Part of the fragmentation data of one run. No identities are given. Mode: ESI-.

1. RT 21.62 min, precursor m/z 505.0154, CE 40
peaks = [(119.010, 260), (121.006, 385), (178.996, 545), (182.989, 711), (217.018, 432), (247.980, 385), (252.986, 899), (253.006, 508), (254.982, 627), (255.009, 408), (258.001, 394), (262.996, 517), (268.978, 586), (272.992, 425), (291.036, 482), (299.187, 602), (335.066, 407), (340.976, 999), (340.997, 898), (352.978, 666), (353.978, 707), (404.979, 395)]

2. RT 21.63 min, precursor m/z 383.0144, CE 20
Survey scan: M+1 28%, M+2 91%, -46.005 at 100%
peaks = [(120.057, 463), (128.991, 707), (147.060, 659), (167.071, 622), (179.107, 659), (186.985, 304), (207.983, 498), (214.990, 748), (217.004, 359), (228.990, 714), (234.995, 745), (239.163, 373), (252.026, 235), (255.979, 328), (261.014, 190), (294.986, 507), (302.980, 393), (307.257, 702), (319.137, 397), (321.315, 999), (325.271, 369), (365.307, 267)]

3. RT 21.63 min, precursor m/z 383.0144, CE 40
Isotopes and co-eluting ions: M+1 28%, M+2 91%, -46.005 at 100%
peaks = [(127.002, 898), (132.989, 301), (159.007, 385), (165.183, 49), (166.137, 52), (166.986, 297), (187.934, 74), (190.242, 57), (190.993, 999), (191.049, 165), (194.119, 234), (195.039, 207), (210.987, 719), (215.247, 412), (224.980, 320), (238.993, 484), (249.896, 79), (251.884, 137), (255.001, 309), (260.313, 45), (287.126, 195), (352.745, 539)]

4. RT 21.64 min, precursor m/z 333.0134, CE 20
peaks = [(154.141, 224), (159.158, 122), (174.149, 92), (182.986, 389), (184.978, 294), (188.998, 999), (221.109, 101), (231.004, 886), (231.194, 113), (251.228, 380), (252.987, 493), (264.835, 646), (264.986, 390), (269.839, 97), (272.994, 253), (279.914, 144), (283.152, 109), (289.215, 260), (292.983, 783), (297.372, 101), (301.018, 124), (313.996, 550)]

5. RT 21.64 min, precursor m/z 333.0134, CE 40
peaks = [(103.873, 103), (107.901, 63), (114.939, 63), (128.994, 246), (129.168, 132), (137.003, 999), (137.824, 63), (152.996, 841), (161.039, 373), (171.062, 116), (171.995, 65), (178.990, 767), (186.154, 92), (188.993, 540), (189.021, 68), (191.029, 174), (244.981, 492), (254.939, 102), (282.053, 61), (283.011, 63), (324.388, 93), (327.960, 63)]

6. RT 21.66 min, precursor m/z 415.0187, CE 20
peaks = [(108.989, 323), (122.966, 318), (137.094, 227), (186.999, 368), (192.985, 175), (198.984, 999), (223.000, 400), (228.998, 723), (238.991, 621), (247.117, 469), (265.007, 731), (270.984, 628), (271.039, 197), (292.989, 270), (305.005, 379), (334.972, 782), (334.990, 617), (335.012, 361), (335.197, 208), (353.356, 234), (354.979, 392), (375.849, 225)]

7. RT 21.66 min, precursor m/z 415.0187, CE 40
peaks = [(102.998, 540), (140.993, 357), (156.986, 450), (167.182, 268), (169.084, 818), (178.993, 738), (184.073, 221), (190.990, 269), (202.993, 354), (230.986, 999), (233.186, 85), (238.991, 554), (240.992, 370), (247.248, 120), (266.986, 622), (279.019, 370), (286.986, 215), (294.280, 430), (296.753, 114), (325.260, 92), (329.056, 80), (354.967, 162)]

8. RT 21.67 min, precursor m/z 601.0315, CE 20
peaks = [(112.984, 999), (113.061, 303), (145.049, 232), (165.015, 386), (214.998, 267), (217.122, 298), (272.976, 433), (279.004, 277), (282.996, 438), (384.990, 294), (397.992, 269), (416.990, 547), (417.027, 539), (437.005, 527), (447.974, 336), (448.983, 348), (457.004, 558), (467.433, 248), (470.275, 287), (476.977, 423), (494.974, 285), (520.997, 286)]

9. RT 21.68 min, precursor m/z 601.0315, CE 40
peaks = [(127.017, 241), (170.987, 222), (192.986, 296), (213.077, 253), (219.006, 270), (267.008, 404), (286.030, 201), (292.982, 231), (304.986, 287), (305.041, 259), (325.003, 359), (326.989, 373), (347.983, 225), (375.010, 293), (376.983, 999), (388.986, 267), (393.028, 360), (394.988, 307), (396.991, 300), (416.968, 234), (572.970, 239), (597.505, 418)]

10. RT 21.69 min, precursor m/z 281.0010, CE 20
peaks = [(117.993, 43), (118.046, 36), (121.164, 39), (137.001, 999), (146.866, 827), (146.903, 91), (146.988, 501), (147.905, 38), (151.062, 62), (173.003, 222), (174.899, 460), (176.995, 673), (199.084, 44), (199.953, 50), (204.992, 626), (219.056, 39), (219.999, 58), (232.984, 812), (233.029, 317), (233.765, 66), (240.991, 792), (273.105, 58)]

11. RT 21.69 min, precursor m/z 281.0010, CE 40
peaks = [(128.036, 30), (134.949, 41), (134.990, 537), (135.030, 41), (139.888, 22), (140.993, 478), (141.836, 26), (148.077, 22), (152.993, 999), (157.121, 22), (157.993, 26), (161.964, 26), (163.823, 52), (179.162, 76), (184.914, 52), (190.991, 307), (221.248, 22), (223.208, 96), (244.974, 37), (261.065, 30), (262.798, 41), (263.218, 36)]

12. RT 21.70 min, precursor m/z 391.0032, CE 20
peaks = [(116.998, 193), (121.028, 260), (125.097, 115), (131.049, 217), (190.014, 241), (201.033, 145), (206.991, 138), (216.988, 340), (222.933, 327), (243.991, 135), (250.011, 52), (254.988, 183), (266.986, 999), (267.018, 191), (270.983, 94), (283.263, 91), (303.007, 78), (306.996, 216), (311.083, 107), (314.003, 162), (325.800, 117), (391.007, 154)]

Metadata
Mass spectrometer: Agilent 6560 Ion Mobility
Run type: pooled QC
Method: negative mode, DDA, reversed phase lipidomics
This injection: chromatography: Reversed phase; Thermo Hypersil GOLD aQ (100 x 2.1mm,1.9um); material: Kidney
Study: Hypertonic stress promotes intracellular lipid accumulation via glutamine anaplerosis
Repository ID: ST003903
